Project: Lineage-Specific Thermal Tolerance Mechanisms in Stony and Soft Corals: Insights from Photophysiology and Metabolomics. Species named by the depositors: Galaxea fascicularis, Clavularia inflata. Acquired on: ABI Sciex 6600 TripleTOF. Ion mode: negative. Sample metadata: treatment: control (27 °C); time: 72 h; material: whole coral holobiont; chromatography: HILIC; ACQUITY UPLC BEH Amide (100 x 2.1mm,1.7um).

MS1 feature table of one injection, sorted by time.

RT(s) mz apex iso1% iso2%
48 71.014 5.8e6 - -
48 115.040 5.2e6 - -
48 153.031 4.6e6 - -
48 233.034 4.0e6 - -
48 82.030 3.7e6 - -
48 171.030 3.6e6 - -
48 260.052 3.3e6 - -
48 249.028 2.5e6 - -
48 233.042 2.4e6 - -
48 179.071 2.4e6 - -
48 137.036 2.0e6 - -
48 548.300 1.9e6 - -
48 212.093 1.9e6 - -
48 111.020 1.9e6 - -
48 129.019 1.9e6 - -
48 287.202 1.9e6 - -
48 107.036 1.6e6 - -
48 481.384 1.3e6 - -
48 101.024 1.3e6 - -
48 445.309 1.2e7 - -
48 645.353 1.1e7 - -
48 103.015 1.1e7 - -
48 371.259 8.1e6 - -
48 196.062 6.6e6 - -
48 265.083 5.4e6 - -
48 161.046 5.3e6 - -
48 296.078 5.2e6 - -
48 629.358 4.2e6 - -
48 821.546 3.9e6 56 -
48 997.557 3.3e6 82 -
48 453.127 2.9e6 - -
48 531.219 2.8e6 - -
48 81.035 1.8e6 - -
48 415.179 1.8e6 - -
48 311.223 1.6e6 - -
48 88.004 1.3e6 - -
49 429.278 1.3e7 26 -
49 134.000 7.0e6 - -
49 631.337 6.5e6 - -
49 295.301 5.6e6 - -
49 281.285 5.6e6 - -
49 310.068 3.8e6 - -
49 326.063 3.4e6 - -
49 836.495 3.1e6 - -
49 175.051 2.5e6 - -
49 115.030 2.1e6 - -
49 136.015 1.7e6 - -
49 120.057 1.6e6 - -
49 432.105 1.3e6 - -
49 334.105 1.2e6 - -
49 94.005 1.2e6 - -
49 189.006 1.1e6 - -
50 261.062 6.8e6 - -
50 121.004 3.8e6 - -
50 810.480 3.3e6 - -
50 226.019 1.8e6 - -
50 441.116 1.7e6 - -
50 419.257 1.5e6 - -
50 207.045 9.8e6 - -
50 829.512 8.9e6 34 24
50 592.326 5.8e6 32 -
50 100.817 5.3e6 - -
50 345.243 5.2e6 - -
50 139.051 5.1e6 - -
50 767.476 4.4e6 - -
50 427.263 4.4e6 - -
50 79.957 4.2e6 - -
50 615.342 3.6e6 - -
50 123.028 2.3e6 - -
50 230.997 2.2e6 - -
50 127.974 1.6e6 - -
51 353.233 9.2e6 - -
51 807.531 5.2e6 56 -
51 603.306 3.3e6 - -
51 274.003 3.1e6 - -
51 392.248 3.1e6 - -
51 793.516 2.5e6 - -
51 589.327 2.3e6 - -
51 198.006 2.2e6 - -
51 450.152 2.2e6 - -
51 242.013 2.1e6 - -
51 120.020 1.8e6 - -
52 135.012 1.4e7 - -
52 184.025 9.9e6 - -
52 175.149 9.0e6 - -
52 391.286 7.6e6 - -
52 79.957 7.3e6 - -
52 315.197 7.1e6 - -
52 299.089 4.4e6 - -
52 110.000 2.7e6 - -
52 492.310 1.9e6 - -
52 572.417 1.9e6 - -
52 193.098 1.6e6 - -
52 347.259 1.0e7 21 -
52 248.582 2.3e6 - -
52 293.212 2.2e6 - -
53 409.296 2.9e6 - -
53 507.168 2.8e6 - -
53 338.055 2.6e6 - -
53 227.165 1.6e6 - -
54 325.202 3.5e6 - -
54 485.186 2.6e6 - -
54 271.047 2.6e6 - -
54 483.188 2.4e6 - -
54 421.044 1.8e6 - -
54 527.122 1.7e6 - -
54 172.918 1.6e6 - -
54 533.232 1.6e6 - -
54 419.046 1.3e6 - -
54 278.078 9.7e5 - -
54 78.923 7.6e6 - -
54 317.089 4.9e6 - -
54 652.343 4.7e6 39 -
54 363.020 3.8e6 - -
54 142.917 3.5e6 - -
54 78.914 3.5e6 - -
54 505.170 3.2e6 - -
54 78.928 2.3e6 - -
54 364.258 1.3e6 - -
54 562.305 1.2e6 - -
54 415.180 1.2e6 - -
54 463.035 1.1e6 - -
54 471.052 1.0e6 - -
54 465.034 1.0e6 - -
55 493.065 6.4e6 - -
55 491.067 5.4e6 31 -
55 328.937 5.4e6 - -
55 326.939 5.1e6 - -
55 365.018 4.1e6 - -
55 419.010 2.4e6 - -
55 421.007 2.0e6 - -
55 245.763 1.9e6 - -
55 146.000 1.6e6 - -
55 283.996 8.9e5 - -
56 162.841 7.2e6 - -
56 158.845 6.2e6 - -
56 179.844 6.1e6 - -
56 654.342 5.6e6 28 -
56 140.919 3.9e6 - -
56 177.870 3.7e6 - -
56 182.840 1.8e6 - -
56 241.768 1.6e6 - -
56 560.307 1.5e6 - -
56 188.021 1.0e6 - -
56 451.018 9.4e5 - -
56 238.754 9.0e6 - -
56 181.842 6.6e6 - -
56 239.970 6.1e6 - -
56 79.957 5.5e6 - -
56 236.756 3.4e6 - -
56 638.328 2.8e6 - -
56 324.987 2.8e6 - -
56 322.989 2.5e6 - -
56 640.326 2.3e6 49 -
56 179.868 2.0e6 - -
56 198.799 1.9e6 - -
56 397.015 1.5e6 - -
56 175.872 1.4e6 - -
56 157.041 1.2e6 - -
56 110.940 9.9e5 - -
56 210.887 8.4e5 - -
57 237.972 7.1e6 - -
57 321.040 5.6e6 - -
57 176.850 4.1e6 - -
57 243.765 3.5e6 - -
57 213.052 3.1e6 - -
57 294.998 1.8e6 - -
57 463.226 1.4e6 - -
57 281.998 1.2e6 - -
57 399.013 1.1e6 - -
57 184.823 8.1e6 - -
57 240.751 7.6e6 - -
57 180.827 7.6e6 - -
57 363.254 3.6e6 - -
57 242.750 2.7e6 - -
57 294.954 2.0e6 - -
57 698.368 1.8e6 - -
57 200.797 1.6e6 - -
57 696.369 1.5e6 - -
57 876.557 1.5e6 - -
57 196.801 1.3e6 - -
57 497.167 1.1e6 - -
58 677.346 7.1e6 37 -
58 675.348 6.7e6 - -
58 938.517 5.3e6 51 -
58 167.108 3.2e6 - -
58 78.926 2.8e6 - -
58 295.192 1.9e6 - -
58 393.130 1.8e6 - -
58 684.353 1.7e6 - -
58 532.275 1.6e6 - -
58 515.123 1.5e6 - -
58 170.920 1.2e6 - -
58 170.011 1.2e6 - -
58 405.030 1.2e6 - -
58 249.972 1.0e6 - -
58 513.125 9.8e5 - -
59 264.983 1.4e7 - -
59 670.336 1.2e7 36 -
59 266.981 1.2e7 - -
59 595.422 4.2e6 37 -
59 217.062 3.8e6 - -
59 413.164 2.5e6 - -
59 547.352 2.3e6 - -
59 848.526 2.1e6 - -
59 463.379 2.1e6 - -
59 283.978 1.5e6 - -
59 534.274 1.3e6 - -
59 78.929 1.2e6 - -
59 434.258 1.2e6 - -
59 178.815 7.6e5 - -
59 668.339 1.1e7 43 -
59 862.541 8.3e6 46 107
59 878.556 1.7e6 - -
59 362.099 1.1e6 - -
59 808.477 1.1e6 - -
60 937.514 8.4e6 - -
60 381.265 5.6e6 28 -
60 325.104 4.0e6 - -
60 850.525 2.4e6 66 -
60 352.022 2.0e6 - -
60 445.272 1.9e6 - -
60 277.181 1.9e6 - -
60 285.976 1.2e6 - -
60 496.158 1.2e6 - -
60 255.063 9.5e5 - -
60 253.217 9.1e5 - -
61 588.412 8.2e6 33 -
61 229.002 8.0e6 - -
61 267.197 3.3e6 - -
61 181.051 3.1e6 - -
61 102.010 2.3e6 - -
61 431.257 1.9e6 - -
61 279.233 1.5e6 - -
61 94.030 1.2e6 - -
61 558.401 9.6e5 - -
61 544.386 1.2e7 30 11
61 375.290 6.6e6 25 -
61 255.233 5.8e6 18 -
61 281.249 4.4e6 - -
61 435.252 3.6e6 - -
61 293.212 3.0e6 - -
61 167.036 2.4e6 - -
61 359.223 2.2e6 - -
61 305.176 2.1e6 - -
61 337.239 2.1e6 - -
61 339.084 1.8e6 - -
61 327.233 1.4e6 - -
61 277.217 1.4e6 - -
61 998.559 1.4e6 - -
61 911.499 1.4e6 - -
61 391.093 1.3e6 - -
61 387.254 1.1e6 - -
61 237.052 1.1e6 - -
62 180.030 8.7e6 - -
62 152.996 8.6e6 - -
62 782.616 7.6e6 46 -
62 212.057 3.6e6 - -
62 592.363 3.3e6 - -
62 867.519 3.0e6 - -
62 199.061 2.9e6 - -
62 885.483 2.7e6 56 -
62 367.115 2.3e6 - -
62 294.073 1.3e6 - -
62 466.365 1.3e6 - -
62 171.049 1.2e6 - -
62 589.202 1.1e6 - -
62 377.197 1.1e6 - -
62 227.032 9.9e5 - -
62 276.205 8.9e5 - -
62 292.200 8.5e5 - -
63 118.005 7.9e6 - -
63 129.056 7.6e6 - -
63 231.088 3.7e6 - -
63 171.067 3.3e6 - -
63 138.020 2.9e6 - -
63 315.197 2.8e6 - -
63 491.143 2.6e6 - -
63 324.039 2.4e6 - -
63 768.599 2.0e6 - -
63 226.987 1.8e6 - -
63 463.303 1.4e6 - -
63 307.094 1.3e6 - -
63 151.015 1.2e6 - -
63 115.030 1.1e6 - -
63 142.051 8.8e5 - -
63 79.030 7.7e6 - -
63 87.009 7.1e6 - -
63 226.072 6.0e6 - -
63 408.243 4.6e6 - -
63 950.670 4.4e6 49 -
63 171.030 2.5e6 - -
63 379.285 2.3e6 - -
63 591.342 2.3e6 - -
63 104.025 1.9e6 - -
63 112.999 1.9e6 - -
63 403.227 1.7e6 - -
63 151.026 1.6e6 - -
63 461.340 1.6e6 - -
63 139.040 1.1e6 - -
63 205.062 1.1e6 - -
64 137.941 1.4e7 - -
64 91.030 1.1e7 - -
64 317.212 8.9e6 - -
64 435.203 5.4e6 - -
64 153.031 3.5e6 - -
64 917.575 2.9e6 - -
64 208.000 2.6e6 - -
64 741.507 2.3e6 - -
64 283.264 2.0e6 - -
64 100.004 1.5e6 - -
65 128.968 9.8e6 - -
65 452.349 4.7e6 33 -
65 915.560 4.5e6 61 -
65 253.093 3.3e6 - -
65 578.346 3.0e6 - -
65 109.041 2.5e6 - -
65 447.325 2.4e6 - -
65 208.062 2.4e6 - -
65 487.279 2.1e6 - -
65 249.150 1.9e6 - -
65 140.986 1.8e6 - -
65 248.582 1.8e6 - -
65 311.223 1.3e6 - -
65 349.202 1.1e7 32 -
65 506.206 6.8e6 29 -
65 150.056 6.5e6 - -
65 275.202 4.7e6 - -
65 283.003 2.7e6 - -
65 285.073 2.3e6 - -
65 95.025 2.0e6 - -
66 347.259 1.3e7 24 -
66 333.207 1.1e7 30 -
66 150.023 7.5e6 - -
66 112.040 6.6e6 - -
66 339.218 6.3e6 - -
66 87.020 6.3e6 - -
66 194.046 5.8e6 - -
66 139.938 2.9e6 - -
66 96.009 2.7e6 - -
66 78.959 2.7e6 - -
66 188.398 2.7e6 - -
66 165.067 2.7e6 - -
66 83.014 2.2e6 - -
66 134.036 1.7e6 - -
67 227.165 6.4e6 - -
67 837.483 3.8e6 - -
67 177.040 2.6e6 - -
67 839.496 2.6e6 - -
67 195.051 2.6e6 - -
67 148.052 2.5e6 - -
67 114.934 2.4e6 - -
67 625.269 2.4e6 - -
67 80.965 2.0e6 - -
67 118.965 1.5e6 - -
67 101.571 1.3e6 - -
67 89.014 1.0e7 - -
67 833.544 8.5e6 44 -
67 75.009 7.5e6 - -
67 209.118 4.9e6 - -
67 797.546 4.4e6 - -
67 111.009 3.2e6 - -
67 1132.838 2.7e6 - -
67 82.041 2.6e6 - -
67 124.972 2.3e6 - -
67 918.578 1.6e6 - -
67 115.051 1.5e6 - -
68 811.562 1.1e7 42 -
68 524.189 6.0e6 - -
68 603.342 4.5e6 - -
68 552.283 3.8e6 - -
68 819.529 3.1e6 61 -
68 633.353 3.0e6 - -
68 161.995 2.5e6 - -
68 463.319 2.4e6 - -
68 119.025 2.2e6 - -
68 109.942 1.7e6 - -
68 169.087 1.7e6 - -
69 550.315 8.9e6 37 -
69 101.321 6.8e6 - -
69 425.338 4.7e6 - -
69 291.197 4.4e6 - -
69 261.062 3.9e6 - -
69 150.998 3.5e6 - -
69 101.318 3.4e6 - -
69 576.331 2.4e6 - -
69 407.258 2.1e6 - -
69 378.266 1.9e6 - -
69 109.004 6.9e6 - -
69 791.499 3.6e6 - -
69 813.483 3.6e6 - -
69 596.348 3.1e6 - -
69 107.036 2.2e6 - -
69 161.011 2.2e6 - -
69 120.020 2.1e6 - -
69 241.073 2.1e6 - -
69 1133.842 2.0e6 - -
69 251.165 1.9e6 - -
69 322.105 1.7e6 - -
69 210.078 1.5e6 - -
